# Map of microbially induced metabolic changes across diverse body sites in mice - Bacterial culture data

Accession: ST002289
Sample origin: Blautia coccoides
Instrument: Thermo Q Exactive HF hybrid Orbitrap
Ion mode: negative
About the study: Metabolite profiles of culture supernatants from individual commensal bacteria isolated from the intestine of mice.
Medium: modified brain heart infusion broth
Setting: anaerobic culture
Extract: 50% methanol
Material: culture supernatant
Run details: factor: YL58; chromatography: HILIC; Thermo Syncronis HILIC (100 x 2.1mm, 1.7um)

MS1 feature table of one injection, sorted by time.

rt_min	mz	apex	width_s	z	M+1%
6.89	450.834	2.4e4	6	-	-
6.89	456.049	2.0e4	9	-	-
6.89	229.155	1.7e4	10	-	-
6.89	492.819	1.5e4	6	-	-
6.89	490.822	1.5e4	6	-	-
6.89	506.795	1.4e4	6	-	-
6.89	368.870	1.3e4	8	-	-
6.89	480.793	1.1e4	8	-	-
6.89	148.952	1.1e4	15	-	-
6.89	104.933	1.0e4	11	-	-
6.90	432.863	5.9e4	7	-	-
6.90	157.870	5.8e4	3	-	-
6.90	316.873	3.4e4	9	-	-
6.90	434.860	3.4e4	7	-	-
6.90	448.837	3.3e4	7	-	-
6.90	500.850	3.0e4	5	-	-
6.90	248.886	2.9e4	8	-	-
6.90	296.064	2.8e4	8	-	-
6.90	382.847	2.7e4	9	-	-
6.90	256.901	2.7e4	10	-	-
6.90	516.824	2.1e4	6	-	-
6.90	568.837	1.7e4	5	-	-
6.90	518.821	1.7e4	6	-	-
6.90	112.975	1.3e4	11	-	-
6.90	302.161	1.3e4	4	-	-
6.91	458.866	6.9e4	7	-	-
6.91	136.862	5.1e4	10	-	-
6.91	460.863	2.4e4	7	-	-
6.91	406.852	1.9e4	7	-	-
6.91	654.226	1.3e4	5	-	-
6.91	478.031	1.1e4	7	-	-
6.91	113.991	1.0e4	12	-	-
6.92	510.879	5.4e4	7	-	-
6.92	180.066	3.1e4	7	-	-
6.92	338.865	2.0e4	9	-	-
6.92	514.268	1.4e4	5	-	-
6.92	303.971	1.2e4	11	-	-
6.92	332.163	1.2e4	7	-	-
6.92	318.870	1.2e4	10	-	-
6.92	459.994	1.2e4	9	-	-
6.92	584.811	1.0e4	6	-	-
6.93	390.879	8.6e4	8	-	-
6.93	526.853	4.6e4	7	-	-
6.93	392.876	3.4e4	8	-	-
6.93	578.866	3.1e4	7	-	-
6.93	384.860	2.5e4	10	-	-
6.93	512.876	1.8e4	8	-	-
6.93	732.242	1.6e4	5	-	-
6.93	474.840	1.5e4	9	-	-
6.94	596.268	1.0e5	7	1	29
6.94	199.077	4.3e4	9	-	-
6.94	527.213	2.2e4	9	1	18
6.94	594.840	2.1e4	7	-	-
6.94	216.134	1.7e4	7	-	-
6.94	214.048	1.6e4	12	-	-
6.94	350.022	1.5e4	7	-	-
6.94	662.827	1.3e4	4	-	-
6.94	274.021	1.2e4	5	-	-
6.94	297.972	1.1e4	11	-	-
6.94	429.092	1.0e4	5	-	-
6.94	419.137	1.0e4	3	-	-
6.95	334.048	7.6e4	6	1	11
6.95	402.035	5.7e4	6	-	-
6.95	361.105	4.5e4	6	-	-
6.95	344.003	4.5e4	5	-	-
6.95	470.022	3.8e4	5	-	-
6.95	411.991	3.5e4	7	-	-
6.95	664.255	3.3e4	6	1	37
6.95	328.113	3.1e4	5	-	-
6.95	280.907	3.0e4	22	-	-
6.95	159.869	2.5e4	6	-	-
6.95	479.978	2.4e4	5	-	-
6.95	534.065	2.4e4	22	-	-
6.95	538.009	2.2e4	6	-	-
6.95	150.055	2.1e4	23	-	-
6.95	254.161	2.1e4	5	-	-
6.95	485.996	1.8e4	7	-	-
6.95	605.997	1.8e4	5	-	-
6.95	556.046	1.4e4	19	-	-
6.95	528.850	1.3e4	7	-	-
6.95	368.032	1.3e4	18	-	-
6.95	646.853	1.2e4	5	-	-
6.95	673.984	1.1e4	5	-	-
6.95	621.970	1.1e4	5	-	-
6.95	596.837	1.0e4	5	-	-
6.96	536.882	8.4e4	10	1	9
6.96	348.894	5.5e4	13	-	-
6.96	604.869	5.1e4	9	-	-
6.96	416.881	3.8e4	14	-	-
6.96	488.059	2.8e4	25	-	-
6.96	656.882	2.2e4	6	-	-
6.96	672.856	2.2e4	9	-	-
6.96	547.965	1.6e4	6	-	-
6.96	292.985	1.6e4	21	-	-
6.96	620.843	1.5e4	9	-	-
6.96	553.983	1.4e4	5	-	-
6.96	418.009	1.4e4	6	-	-
6.96	287.970	1.3e4	13	-	-
6.96	602.052	1.2e4	19	-	-
6.96	550.039	1.2e4	21	-	-
6.96	542.827	1.0e4	7	-	-
6.98	196.946	9.5e4	22	-	-
6.98	588.895	6.4e4	9	-	-
6.98	130.957	5.4e4	33	-	-
6.98	484.868	4.1e4	14	-	-
6.98	462.876	3.2e4	18	-	-
6.98	410.863	2.9e4	24	-	-
6.98	552.856	2.5e4	12	-	-
6.98	112.995	2.5e4	5	-	-
6.98	395.955	1.9e4	5	-	-
6.98	181.965	1.4e4	5	-	-
6.98	112.665	1.0e4	17	-	-
6.99	84.990	8.2e4	19	-	-
6.99	112.993	1.9e4	7	-	-
6.99	113.989	1.8e4	20	-	-
6.99	79.957	1.2e4	7	-	-
6.99	463.942	1.1e4	4	-	-
7.00	394.889	1.0e5	21	1	7
7.00	259.981	3.6e4	5	-	-
7.00	327.968	2.7e4	6	-	-
7.00	129.975	1.8e4	29	-	-
7.00	224.998	1.5e4	22	-	-
7.00	295.126	1.2e4	12	-	-
7.01	112.977	2.4e4	8	-	-
7.01	129.962	1.5e4	29	-	-
7.01	95.976	1.1e4	3	-	-
7.01	434.100	1.0e4	5	-	-
7.02	334.176	3.1e4	7	-	-
7.02	414.049	1.6e4	7	-	-
7.02	556.174	1.3e4	4	-	-
7.02	694.966	1.3e4	4	-	-
7.03	423.017	9.2e4	5	1	18
7.03	329.027	6.5e4	4	1	14
7.03	543.017	6.4e4	4	1	24
7.03	491.004	6.0e4	5	1	15
7.03	261.040	5.6e4	4	1	16
7.03	429.152	4.9e4	3	1	25
7.03	349.011	4.1e4	5	1	13
7.03	558.991	4.0e4	4	-	-
7.03	293.051	3.9e4	5	1	24
7.03	344.217	3.6e4	13	-	-
7.03	497.140	3.5e4	4	-	-
7.03	346.062	3.5e4	7	-	-
7.03	611.005	2.8e4	5	-	-
7.03	225.063	2.6e4	4	-	-
7.03	169.069	2.6e4	22	-	-
7.03	397.014	2.5e4	4	-	-
7.03	416.998	2.5e4	5	-	-
7.03	488.187	2.4e4	3	-	-
7.03	465.001	2.4e4	4	-	-
7.03	626.978	2.2e4	5	-	-
7.03	151.996	1.8e4	22	-	-
7.03	565.127	1.8e4	3	-	-
7.03	484.985	1.7e4	4	-	-
7.03	678.992	1.7e4	5	-	-
7.03	116.050	1.4e4	5	-	-
7.03	272.066	1.4e4	3	-	-
7.03	633.114	1.3e4	3	-	-
7.03	506.978	1.3e4	3	-	-
7.03	532.988	1.2e4	3	-	-
7.03	277.014	1.1e4	4	-	-
7.03	574.965	1.0e4	3	-	-
7.04	342.876	2.2e4	25	-	-
7.04	478.850	1.6e4	11	-	-
7.04	409.309	1.5e4	21	-	-
7.04	309.024	1.5e4	5	-	-
7.04	412.988	1.4e4	4	-	-
7.04	552.973	1.1e4	5	-	-
7.04	438.991	1.0e4	5	-	-
7.05	420.072	3.6e4	30	-	-
7.05	376.186	3.0e4	8	-	-
7.05	112.993	2.9e4	5	-	-
7.05	182.976	1.9e4	16	-	-
7.05	399.090	1.8e4	28	-	-
7.06	112.978	2.1e4	6	-	-
7.06	471.280	2.0e4	5	-	-
7.06	530.863	1.7e4	15	-	-
7.06	256.919	1.1e4	29	-	-
7.09	113.007	1.8e4	4	-	-
7.10	113.008	1.0e5	14	-	-
7.10	466.077	6.9e4	29	-	-
7.10	569.255	1.6e4	11	1	30
7.10	112.995	1.5e4	11	-	-
7.10	192.932	1.0e4	42	-	-
7.11	487.979	5.0e4	5	1	12
7.11	367.978	4.8e4	5	-	-
7.11	435.965	3.6e4	6	-	-
7.11	555.966	2.6e4	5	-	-
7.11	503.953	2.4e4	6	-	-
7.11	356.138	2.2e4	5	-	-
7.11	551.317	1.8e4	19	-	-
7.11	341.976	1.5e4	5	-	-
7.11	149.042	1.4e4	4	-	-
7.11	646.255	1.1e4	12	-	-
7.11	321.927	1.0e4	5	-	-
7.12	319.075	9.6e4	5	1	9
7.12	232.004	8.7e4	5	1	6
7.12	299.113	7.3e4	3	1	13
7.12	401.196	6.4e4	4	1	18
7.12	299.991	3.5e4	5	-	-
7.12	361.960	3.3e4	7	-	-
7.12	206.001	3.2e4	5	-	-
7.12	345.119	1.9e4	3	-	-
7.12	397.018	1.9e4	5	-	-
7.12	288.122	1.9e4	4	-	-
7.12	400.086	1.8e4	32	-	-
7.12	571.940	1.6e4	5	-	-
7.12	455.050	1.4e4	5	-	-
7.12	497.934	1.3e4	8	-	-
7.12	217.029	1.2e4	4	-	-
7.12	623.953	1.2e4	5	-	-
7.12	207.998	1.1e4	5	-	-
7.13	112.963	8.9e4	8	-	-
7.13	293.973	8.1e4	7	1	6
7.13	191.931	2.4e4	41	-	-
7.13	387.062	2.0e4	5	-	-
7.13	482.051	1.9e4	29	-	-
7.13	260.056	1.8e4	5	-	-
7.13	273.988	1.4e4	5	-	-
7.13	328.902	1.2e4	28	-	-
7.13	188.035	1.2e4	7	-	-
7.13	100.040	1.1e4	6	-	-
7.13	242.077	1.0e4	6	-	-
7.14	249.807	2.5e4	12	-	-
7.14	429.216	2.3e4	12	-	-
7.14	429.947	2.1e4	7	-	-
7.14	112.995	1.7e4	5	-	-
7.14	112.975	1.6e4	7	-	-
7.15	113.007	9.3e4	2	-	-
7.15	260.915	1.6e4	29	-	-
7.15	343.197	1.5e4	6	-	-
7.15	248.079	1.0e4	7	-	-
7.17	318.148	2.6e4	10	1	19
7.18	188.932	4.6e4	42	-	-
7.18	239.103	1.3e4	6	-	-
7.18	373.175	1.1e4	4	-	-
7.19	112.963	7.7e4	4	-	-
7.19	352.085	3.7e4	34	1	13
7.19	364.186	3.2e4	8	1	17
7.19	112.977	1.2e4	6	-	-
7.19	432.173	1.0e4	7	-	-
7.20	299.918	1.8e4	34	-	-
7.21	318.736	2.3e4	13	-	-
7.21	286.103	1.2e4	5	-	-
7.22	159.869	8.2e4	13	-	-
7.22	249.807	5.5e4	12	-	-
7.22	112.963	4.1e4	6	-	-
7.22	105.960	3.9e4	60	-	-
7.22	226.801	3.6e4	15	-	-
7.24	331.103	5.5e4	3	-	-
7.24	351.041	5.3e4	6	1	12
7.24	261.123	4.1e4	4	1	14
7.24	419.028	2.1e4	6	-	-
7.24	305.035	1.7e4	7	-	-
7.24	299.027	1.5e4	6	-	-
7.25	84.990	6.6e4	9	-	-
7.25	316.738	5.4e4	14	-	-
7.25	402.116	4.0e4	4	-	-
7.25	414.064	3.2e4	44	-	-
7.25	185.056	2.2e4	7	-	-
7.25	228.798	1.4e4	15	-	-
7.25	320.160	1.4e4	4	-	-
7.25	367.014	1.1e4	7	-	-
7.26	316.186	8.2e4	7	1	14
7.26	384.173	1.4e4	9	-	-
7.26	85.999	1.2e4	46	-	-
7.26	238.130	1.2e4	5	-	-
7.26	470.223	1.2e4	6	-	-
7.27	105.989	7.2e4	59	-	-
7.27	277.118	1.8e4	11	1	19
7.27	90.009	1.1e4	70	-	-
7.30	113.008	5.3e4	5	-	-
7.30	521.184	3.6e4	7	1	27
7.30	391.197	2.1e4	4	-	-
7.30	226.799	2.1e4	15	-	-
7.30	357.213	1.5e4	8	1	27
7.31	102.948	9.7e4	40	-	-
7.31	311.048	4.8e4	5	1	10
7.31	192.928	4.1e4	6	-	-
7.31	372.212	3.5e4	5	1	17
7.31	431.228	3.2e4	8	1	27
7.31	144.943	2.8e4	41	-	-
7.31	333.030	2.5e4	6	-	-
7.31	265.043	1.2e4	5	-	-
7.31	599.317	1.1e4	7	-	-
7.32	354.163	5.6e4	6	1	15
7.32	300.134	1.8e4	5	1	19
7.32	422.150	1.2e4	5	-	-
7.33	240.098	1.3e4	5	-	-
7.35	430.028	1.1e4	31	-	-
7.36	147.941	1.0e4	39	-	-
7.37	333.074	3.4e4	5	-	-
7.37	358.197	2.7e4	8	-	-
7.37	378.165	1.5e4	5	-	-
7.37	318.148	1.2e4	6	-	-
7.37	299.121	1.1e4	6	-	-
7.38	255.131	8.0e4	5	1	12
7.38	231.134	5.7e4	8	1	12
7.38	146.082	3.5e4	5	-	-
7.38	252.045	3.1e4	5	-	-
7.38	329.988	2.6e4	6	-	-
7.38	320.032	2.3e4	4	-	-
7.38	121.913	2.1e4	24	-	-
7.38	235.108	2.0e4	5	-	-
7.38	272.160	1.9e4	5	-	-
7.38	289.955	1.7e4	8	-	-
7.38	342.177	1.5e4	5	-	-
7.38	303.166	1.5e4	5	-	-
7.38	287.955	1.3e4	6	-	-
7.38	98.906	1.2e4	22	-	-
7.38	283.957	1.2e4	6	-	-
7.38	397.975	1.2e4	5	-	-
7.38	214.069	1.2e4	5	-	-
7.38	286.956	1.2e4	7	-	-
7.38	388.020	1.2e4	4	-	-
7.40	384.027	6.2e4	5	1	12
7.40	228.084	1.6e4	9	-	-
7.40	257.161	1.5e4	5	-	-
7.40	103.003	1.4e4	17	-	-
7.40	194.891	1.2e4	12	-	-
7.40	274.118	1.1e4	5	-	-
7.40	467.988	1.1e4	5	-	-
7.40	699.318	1.1e4	5	-	-
7.40	260.005	1.1e4	7	-	-
7.40	119.976	1.0e4	14	-	-
7.41	84.990	8.6e4	13	-	-
7.41	332.014	6.2e4	5	1	14
7.41	270.035	2.4e4	5	-	-
7.41	238.024	2.4e4	5	-	-
7.41	452.014	1.9e4	5	-	-
7.41	156.063	1.7e4	8	-	-
7.41	142.981	1.4e4	7	-	-
7.41	279.134	1.2e4	6	-	-
7.41	397.068	1.2e4	5	-	-
7.41	405.103	1.1e4	4	-	-
7.41	306.011	1.1e4	5	-	-
7.42	383.121	8.8e4	4	1	17
7.42	465.171	5.5e4	5	1	17
7.42	325.995	5.0e4	5	1	10
7.42	400.001	2.1e4	5	-	-
7.42	202.048	2.0e4	5	-	-
7.42	348.158	1.8e4	8	1	17
7.42	533.158	1.7e4	5	-	-
7.42	347.977	1.6e4	5	-	-
7.42	451.108	1.6e4	4	-	-
7.42	140.985	1.4e4	46	-	-
7.44	560.273	1.6e4	9	1	26
7.44	388.147	1.6e4	5	-	-
7.44	83.025	1.2e4	39	-	-
7.45	269.111	2.3e4	9	1	13
7.46	350.170	2.2e4	5	1	15
7.46	184.072	2.1e4	5	-	-
7.46	286.103	1.9e4	5	-	-
7.46	84.009	1.8e4	14	-	-
7.46	297.144	1.6e4	5	-	-
7.46	401.239	1.2e4	7	-	-
7.47	398.189	3.6e4	9	1	17
7.47	595.271	2.3e4	8	1	32
7.47	587.266	2.1e4	6	1	29
7.47	545.280	1.7e4	8	1	35
7.49	240.098	1.3e4	4	-	-
7.49	369.224	1.1e4	4	-	-
7.50	134.864	8.5e4	23	-	-
7.50	159.869	6.1e4	7	-	-
7.50	136.862	3.4e4	8	-	-
7.50	153.032	3.4e4	4	-	-
7.50	288.122	1.1e4	4	-	-
7.51	213.123	3.7e4	14	1	12
7.51	249.807	2.4e4	5	-	-
7.51	144.977	1.4e4	23	-	-
7.51	448.228	1.2e4	9	-	-
7.51	265.118	1.1e4	5	-	-
7.52	98.972	3.5e4	25	-	-
7.52	245.095	2.0e4	5	-	-
7.52	457.192	1.5e4	5	-	-
7.54	373.004	7.4e4	3	1	11
7.54	331.205	4.3e4	9	1	6
7.54	111.020	3.7e4	4	-	-
7.54	181.071	1.2e4	16	-	-
7.54	364.186	1.2e4	7	1	21
7.55	84.990	5.1e4	39	-	-
7.55	135.970	4.1e4	68	-	-
7.55	372.212	4.0e4	8	1	18
7.55	235.108	3.0e4	4	-	-
7.55	394.985	1.2e4	3	-	-
7.56	166.054	8.6e4	64	-	-
7.56	304.132	2.3e4	4	1	15
7.56	585.302	1.2e4	6	1	27
7.57	291.145	6.5e4	5	1	15
7.57	284.098	4.9e4	55	1	10
7.57	337.150	4.5e4	5	1	15
7.57	749.349	4.0e4	23	-	-
7.57	210.124	2.8e4	5	-	-
7.57	396.031	1.9e4	4	-	-
7.57	298.176	1.3e4	5	-	-
7.57	392.181	1.2e4	4	-	-
7.60	193.072	4.4e4	4	-	-
7.60	561.276	1.3e4	3	-	-
7.61	112.963	6.1e4	6	-	-
7.61	187.999	3.1e4	8	-	-
